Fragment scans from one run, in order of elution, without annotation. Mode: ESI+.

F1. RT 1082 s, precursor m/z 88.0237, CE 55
moz = { 60.9585,67.9525,70.0658,88.0221 };
rel = { 39,100,78,43 };

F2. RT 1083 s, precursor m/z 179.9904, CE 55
moz = { 151.9081,152.0622,152.9071,153.0700,156.9745,169.0648,174.9851,175.9843,176.9897,177.0700,178.0779,179.9908 };
rel = { 2,14,2,33,9,1,100,2,1,1,57,2 };

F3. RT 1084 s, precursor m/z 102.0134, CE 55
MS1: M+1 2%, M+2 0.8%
moz = { 60.9873,78.9977,97.0081,102.0136 };
rel = { 13,35,100,2 };

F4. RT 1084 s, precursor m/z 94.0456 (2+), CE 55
moz = { 67.0549,90.5316,91.0018,91.4818,92.0003,100.4871,102.5096,104.9084,121.9580,123.9553,130.9584,148.9690,150.9659,171.9846 };
rel = { 27,41,49,28,13,14,14,19,29,17,42,100,30,22 };

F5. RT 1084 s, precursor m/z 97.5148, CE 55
moz = { 55.9352,56.9431,56.9656,67.9524,68.9528,70.0662,72.9379,78.9978,87.0047,90.9483 };
rel = { 53,27,46,29,100,5,34,12,17,10 };

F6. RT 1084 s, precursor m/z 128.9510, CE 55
moz = { 60.9873,78.9977,97.0081,102.0135,111.0237,120.0239,125.0028 };
rel = { 4,20,100,4,1,28,1 };

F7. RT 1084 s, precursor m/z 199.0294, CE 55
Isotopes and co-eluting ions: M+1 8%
moz = { 74.0971,78.9977,97.0081,106.9923,121.0076,125.0028,148.0188,156.9744,174.9851,175.9844,176.0136,176.9815,179.9905,194.0246 };
rel = { 5,4,16,5,2,13,4,13,100,11,11,7,4,3 };

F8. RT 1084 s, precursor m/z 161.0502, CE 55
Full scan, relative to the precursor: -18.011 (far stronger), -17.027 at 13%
moz = { 78.9504,78.9978,84.9603,91.0549,97.0081,105.0703,114.9713,115.9704,120.0239,125.0030,127.0072,137.9867,138.0343,161.0503 };
rel = { 2,5,5,2,23,2,7,3,11,4,3,5,100,12 };

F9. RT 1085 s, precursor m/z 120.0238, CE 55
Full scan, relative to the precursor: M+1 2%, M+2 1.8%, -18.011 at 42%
moz = { 68.0490,78.9977,91.0546,97.0080,120.0236 };
rel = { 29,59,34,100,56 };

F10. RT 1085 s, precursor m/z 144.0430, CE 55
moz = { 60.9874,62.9299,78.9978,84.9604,97.0081,102.9709,103.9563,120.0239,121.0080,121.0272,121.9665,122.0196,138.0343,139.0185 };
rel = { 8,49,30,44,100,10,8,61,13,6,66,22,36,13 };

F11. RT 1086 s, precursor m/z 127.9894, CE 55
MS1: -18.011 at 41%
moz = { 55.9352,65.9811,69.9349,85.0517,118.0353,124.0189 };
rel = { 100,34,37,46,93,42 };

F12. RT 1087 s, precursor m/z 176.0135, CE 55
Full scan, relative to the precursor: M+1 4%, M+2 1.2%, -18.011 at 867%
moz = { 78.9978,97.0081,106.9924,120.0240,125.0028,130.0081,138.0343,148.0186,148.0551,156.9748,157.9037,166.0293,166.0661,171.0265 };
rel = { 27,100,58,14,79,7,11,10,16,4,10,6,12,8 };

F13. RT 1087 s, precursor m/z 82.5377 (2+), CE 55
moz = { 55.0551,56.9656,62.0245,67.5106,71.0298,71.5299,72.0286,80.0350,82.5377,91.5429,100.0249,118.0351,121.9582,148.9688 };
rel = { 7,38,8,6,100,8,11,31,25,6,21,7,8,7 };

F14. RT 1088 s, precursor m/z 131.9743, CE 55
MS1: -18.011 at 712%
moz = { 60.9873,71.9300,72.9379,78.9977,89.9406,90.9038,90.9484,97.0081,99.0037,104.9082,107.9507,120.0239,122.0195,125.9612 };
rel = { 7,22,8,20,7,16,6,100,35,20,16,19,46,15 };

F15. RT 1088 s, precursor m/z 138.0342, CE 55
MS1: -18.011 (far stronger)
moz = { 55.9351,69.0342,74.0697,75.9110,110.0604,114.9712,115.9704 };
rel = { 45,62,39,45,51,68,100 };

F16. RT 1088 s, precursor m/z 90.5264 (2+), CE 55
moz = { 56.9657,68.9528,71.9300,72.9378,75.4968,87.0046,96.0099,98.5125,108.9586,113.9641,115.9642,116.4816,131.9744,154.9904 };
rel = { 13,100,6,27,5,29,5,7,5,93,10,4,30,8 };

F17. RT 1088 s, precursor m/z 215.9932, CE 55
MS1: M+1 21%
moz = { 84.9602,97.0081,138.9944,155.8999,164.9828,176.9458,178.0661,192.9776,194.9563,198.0012,204.9405,208.1004,210.9881,215.9939 };
rel = { 11,10,15,14,20,27,21,100,19,19,14,9,15,20 };

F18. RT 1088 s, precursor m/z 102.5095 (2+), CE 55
moz = { 60.9873,78.9977,97.0081,120.0239,143.0397 };
rel = { 13,36,100,18,1 };

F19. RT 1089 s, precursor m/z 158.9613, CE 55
moz = { 55.9352,60.9872,72.9378,78.9977,97.0081,102.0136,106.9923,120.0239,125.0027,128.9511,130.0082,148.0187 };
rel = { 4,3,3,39,100,1,37,8,56,2,3,4 };

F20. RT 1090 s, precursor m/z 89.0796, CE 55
moz = { 55.9352,56.0504,60.9585,67.9525,68.9528,70.0658,70.9426,71.9302,72.0451,72.9379,77.9995,86.0070,87.0047,89.0797 };
rel = { 2,1,5,18,100,2,1,1,4,14,2,2,17,30 };

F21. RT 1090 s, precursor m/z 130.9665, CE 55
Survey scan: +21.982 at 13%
moz = { 60.9873,71.9301,72.9378,78.9977,88.1124,89.9404,97.0081,102.0134,107.9510,120.0239,122.0193,125.0026,125.9613,130.9668 };
rel = { 7,5,2,29,3,2,100,3,6,22,2,2,2,1 };

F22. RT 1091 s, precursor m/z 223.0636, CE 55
moz = { 55.9353,91.0548,93.0704,134.9815,150.9764,156.9870,166.9713,171.0027,178.9713,179.9748,184.9820,194.9664,196.9818,209.0116 };
rel = { 2,3,3,11,20,6,29,4,100,2,5,9,4,2 };

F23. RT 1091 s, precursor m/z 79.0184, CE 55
moz = { 53.0394,56.9656,58.5055,60.0452,60.9873,63.9985,67.5106,68.4118,72.9378,74.2065,74.9762,76.5159,79.0186,79.0219 };
rel = { 3,100,3,3,26,3,15,2,20,3,3,21,5,3 };

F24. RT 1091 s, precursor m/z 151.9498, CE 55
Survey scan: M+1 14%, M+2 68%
moz = { 82.0145,84.9446,86.9933,97.0082,100.0249,100.9392,101.0257,105.0038,105.0703,107.0858,107.9603,108.9612,128.0194,146.9444 };
rel = { 5,11,9,10,21,7,5,22,4,4,100,5,13,4 };

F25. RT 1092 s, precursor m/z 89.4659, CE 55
moz = { 55.9353,56.9657,60.9585,67.9525,68.9528,70.9426,71.9300,72.0452,72.9379,75.9455,77.9995,78.9977,86.0070,87.0047 };
rel = { 2,3,3,7,100,1,2,5,14,2,3,1,2,28 };

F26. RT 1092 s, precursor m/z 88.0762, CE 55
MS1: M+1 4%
moz = { 66.9525,70.0658,71.0134,77.0753,88.0763 };
rel = { 1,1,1,1,100 };

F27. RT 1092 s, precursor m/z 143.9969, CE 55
moz = { 62.9299,70.0039,71.0561,74.0979,78.9977,84.9604,97.0082,102.9708,120.0241,121.9665,138.0341,139.0183 };
rel = { 44,19,19,22,58,60,61,20,100,58,49,23 };

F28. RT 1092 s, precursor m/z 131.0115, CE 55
moz = { 60.9873,71.9301,72.9378,78.9977,88.1127,89.9405,97.0081,99.0038,102.0135,107.9509,120.0239,122.0196,125.0029,125.9613 };
rel = { 5,5,2,21,4,2,100,1,3,4,25,3,1,3 };

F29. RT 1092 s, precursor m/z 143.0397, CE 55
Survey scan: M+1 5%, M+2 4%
moz = { 59.8982,60.9873,71.0555,78.9977,97.0081,102.0135,113.9642,120.0238,125.0917,128.8642,138.0344 };
rel = { 13,20,11,35,75,14,12,100,12,11,44 };

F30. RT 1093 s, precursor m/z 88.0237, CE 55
moz = { 66.9524,67.9526,72.0450,88.0224 };
rel = { 95,100,58,58 };

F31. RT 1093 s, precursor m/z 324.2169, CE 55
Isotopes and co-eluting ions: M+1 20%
moz = { 58.9061,59.9391,74.0480,75.8722,85.9505,149.0234,178.0779,179.0857,304.8671 };
rel = { 48,45,63,54,57,61,96,100,82 };

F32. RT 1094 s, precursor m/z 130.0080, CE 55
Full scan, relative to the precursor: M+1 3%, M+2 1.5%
moz = { 60.9872,71.9301,78.9977,88.1127,97.0081,102.0135,106.9924,120.0239,125.0028 };
rel = { 10,1,27,2,100,2,2,23,1 };

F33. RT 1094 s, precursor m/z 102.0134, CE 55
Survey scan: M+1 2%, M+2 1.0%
moz = { 60.9872,78.9977,97.0080,102.0134 };
rel = { 13,36,100,2 };

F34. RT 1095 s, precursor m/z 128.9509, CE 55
moz = { 60.9873,78.9977,97.0081,102.0135,111.0236,120.0238,125.0028 };
rel = { 3,19,100,3,1,27,1 };

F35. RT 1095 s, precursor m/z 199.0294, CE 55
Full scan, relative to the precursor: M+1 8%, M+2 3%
moz = { 74.0972,78.9978,97.0081,106.9924,125.0028,139.0185,148.0186,154.0736,156.9747,174.9851,175.9844,176.0137,176.9814,194.0243 };
rel = { 4,4,17,5,13,3,3,2,9,100,11,12,4,4 };

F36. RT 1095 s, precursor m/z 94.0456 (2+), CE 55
moz = { 67.0550,82.4766,90.5314,91.0017,91.0548,91.4819,92.0002,99.5366,104.9081,121.9583,130.9585,148.9688,150.9657,171.9845 };
rel = { 35,32,26,96,24,61,28,41,31,79,73,100,30,27 };

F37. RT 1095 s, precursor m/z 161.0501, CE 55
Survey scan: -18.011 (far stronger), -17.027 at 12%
moz = { 78.9978,84.9604,91.0548,97.0081,105.0705,114.9712,115.9703,120.0240,125.0029,127.0068,133.0652,137.9872,138.0343,161.0504 };
rel = { 5,4,2,22,1,9,3,10,2,2,3,4,100,14 };

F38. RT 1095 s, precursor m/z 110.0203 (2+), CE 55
moz = { 67.0550,68.4531,68.9528,68.9830,86.9933,98.4711,100.0248,105.0037,107.4763,116.4816,118.0353,123.0142,123.0408,128.0193 };
rel = { 12,19,100,11,37,7,39,74,17,12,11,8,7,17 };

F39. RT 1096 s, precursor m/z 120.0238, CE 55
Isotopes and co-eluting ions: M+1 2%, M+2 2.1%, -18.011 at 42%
moz = { 78.9977,91.0548,97.0081,120.0239 };
rel = { 36,52,100,76 };

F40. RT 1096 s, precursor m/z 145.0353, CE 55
moz = { 56.9657,62.9298,78.9978,84.9603,97.0081,102.9709,103.9561,117.0700,118.1317,120.0239,121.9665,122.0196,135.0239,145.0355 };
rel = { 3,84,7,19,31,4,15,3,2,4,100,40,3,9 };

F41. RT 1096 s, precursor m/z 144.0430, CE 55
moz = { 56.9656,62.9298,78.9978,84.9603,97.0081,102.8937,102.9706,103.9560,120.0239,121.0078,121.9665,122.0195,138.0344,139.0182 };
rel = { 7,40,21,57,100,10,12,7,75,10,62,20,37,12 };

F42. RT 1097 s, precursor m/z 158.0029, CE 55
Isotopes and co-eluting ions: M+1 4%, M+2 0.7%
moz = { 60.9873,63.0030,78.9977,97.0081,102.0135,106.9923,120.0238,125.0027,130.0081,148.0188 };
rel = { 3,1,40,100,2,41,7,58,4,3 };

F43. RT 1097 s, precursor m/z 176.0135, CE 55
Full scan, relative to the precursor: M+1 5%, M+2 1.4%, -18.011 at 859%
moz = { 78.9977,97.0081,106.9924,120.0239,125.0028,130.0081,138.0344,148.0186,148.0549,157.9038,166.0290,166.0655,171.0263,176.0134 };
rel = { 27,100,61,16,96,7,14,16,17,11,5,11,6,4 };

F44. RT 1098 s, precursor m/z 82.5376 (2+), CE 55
moz = { 55.0550,56.0503,56.9656,59.5219,62.0247,67.5106,71.0298,71.5300,72.0286,80.0350,82.5377,91.5428,100.0248,118.0351 };
rel = { 7,6,34,9,6,6,100,10,13,32,27,5,24,5 };

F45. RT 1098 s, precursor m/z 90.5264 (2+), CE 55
moz = { 56.9656,65.0394,68.9528,71.9300,72.9378,79.0186,87.0046,98.5125,107.4762,108.9586,113.9640,115.9644,131.9744,154.9903 };
rel = { 13,5,100,4,22,4,25,5,5,6,73,7,23,7 };

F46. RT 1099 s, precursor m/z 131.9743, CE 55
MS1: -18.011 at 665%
moz = { 71.9300,72.9379,78.9977,80.9320,89.9404,90.9038,97.0081,99.0037,104.9083,107.9509,119.8953,120.0237,122.0195,125.9613 };
rel = { 21,6,20,5,5,17,100,35,18,15,5,14,43,17 };

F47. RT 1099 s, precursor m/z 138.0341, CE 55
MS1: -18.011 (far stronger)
moz = { 69.0343,74.0471,81.0705,91.0549,91.9321,93.0703,95.0498,114.9713,126.8743,126.8978 };
rel = { 64,38,49,51,41,47,46,100,40,36 };

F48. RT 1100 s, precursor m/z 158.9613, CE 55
moz = { 55.9352,60.9873,72.9379,78.9977,97.0081,102.0136,106.9924,107.9957,120.0239,125.0028,126.0063,130.0083,148.0186 };
rel = { 3,3,1,39,100,1,38,1,6,55,1,4,3 };

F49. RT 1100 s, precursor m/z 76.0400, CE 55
moz = { 55.7859,57.0343,57.6447,58.0296,58.5458,60.8321,65.5168,65.5231,65.5322,65.6157,68.1795,70.9427,76.0400 };
rel = { 4,6,5,33,5,4,5,4,5,5,5,5,100 };

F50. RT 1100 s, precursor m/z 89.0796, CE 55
moz = { 55.9353,60.9585,67.9525,68.9528,70.0658,71.9301,72.0451,72.9378,77.9995,86.0070,87.0046,89.0796 };
rel = { 2,6,18,100,2,3,3,12,2,2,22,35 };

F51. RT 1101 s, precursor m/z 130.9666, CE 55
moz = { 60.9873,71.9301,72.9379,78.9977,88.1127,89.9405,97.0081,102.0136,106.9924,107.9508,120.0239,122.0195,125.0029,125.9614 };
rel = { 8,5,2,29,2,3,100,3,1,4,22,2,1,2 };

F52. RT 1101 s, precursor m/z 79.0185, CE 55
moz = { 56.9656,58.5054,60.0452,60.9873,61.6850,63.9986,65.5469,67.5106,68.1794,71.0755,72.9379,74.0146,76.5159,79.0185 };
rel = { 100,4,4,20,2,2,2,21,3,2,14,2,24,9 };

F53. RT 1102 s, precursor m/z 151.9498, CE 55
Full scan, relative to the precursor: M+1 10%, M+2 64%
moz = { 84.9445,86.9934,97.0080,100.0248,100.9393,105.0037,107.0860,107.9603,108.9614,118.0352,128.0196,128.9341,128.9868,146.9447 };
rel = { 9,9,10,24,7,19,4,100,5,6,13,4,8,4 };

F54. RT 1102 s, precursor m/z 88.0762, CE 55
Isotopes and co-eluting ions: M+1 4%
moz = { 60.8885,66.9525,67.9525,70.0659,88.0763 };
rel = { 1,1,1,1,100 };

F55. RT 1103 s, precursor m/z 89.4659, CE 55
moz = { 55.9352,56.9656,60.9585,67.9525,68.9528,71.9300,72.0451,72.9379,77.9581,77.9995,87.0047 };
rel = { 2,3,5,10,100,3,5,13,1,1,25 };

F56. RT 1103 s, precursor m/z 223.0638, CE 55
moz = { 91.0548,93.0705,134.9816,150.9764,156.9869,166.9713,168.9870,171.0025,178.9713,179.9747,184.9819,194.9663,196.9820,209.0118 };
rel = { 2,2,9,17,5,24,3,3,100,2,6,9,4,2 };

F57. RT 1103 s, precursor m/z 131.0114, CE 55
moz = { 60.9873,71.9301,72.9379,78.9977,88.1127,89.9405,97.0081,102.0135,107.9509,111.0237,120.0239,122.0196,125.0027,125.9613 };
rel = { 4,5,2,20,3,2,100,3,5,1,25,2,1,4 };

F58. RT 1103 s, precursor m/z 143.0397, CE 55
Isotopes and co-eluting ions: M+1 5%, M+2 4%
moz = { 54.0326,56.9433,56.9724,60.9874,71.0531,71.0608,78.9977,84.9604,88.1091,97.0081,102.0135,120.0239,121.8865,138.0344 };
rel = { 7,8,9,11,8,9,38,13,8,100,19,99,7,38 };

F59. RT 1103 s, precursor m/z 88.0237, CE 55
moz = { 60.9585,66.9524,67.9525,70.0658,88.0223 };
rel = { 48,53,100,99,95 };

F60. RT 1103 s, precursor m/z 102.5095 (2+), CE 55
moz = { 60.9873,78.9977,97.0081,120.0239,143.0398 };
rel = { 11,33,100,18,1 };

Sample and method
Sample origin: Bacteroides fragilis
Mass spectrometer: Thermo Q-Exactive HF
Study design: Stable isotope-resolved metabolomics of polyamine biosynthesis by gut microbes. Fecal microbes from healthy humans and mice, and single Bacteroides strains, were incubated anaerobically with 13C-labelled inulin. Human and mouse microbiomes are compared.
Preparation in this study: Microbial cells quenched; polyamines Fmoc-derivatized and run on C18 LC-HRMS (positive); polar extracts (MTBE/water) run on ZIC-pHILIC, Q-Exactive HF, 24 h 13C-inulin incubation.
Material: microbial cells
Treatment: 13C-labelled inulin tracer
Time: 24 h
Strain: ATCC 25285
Method: Fmoc-derivatization-LC-HRMS
Project: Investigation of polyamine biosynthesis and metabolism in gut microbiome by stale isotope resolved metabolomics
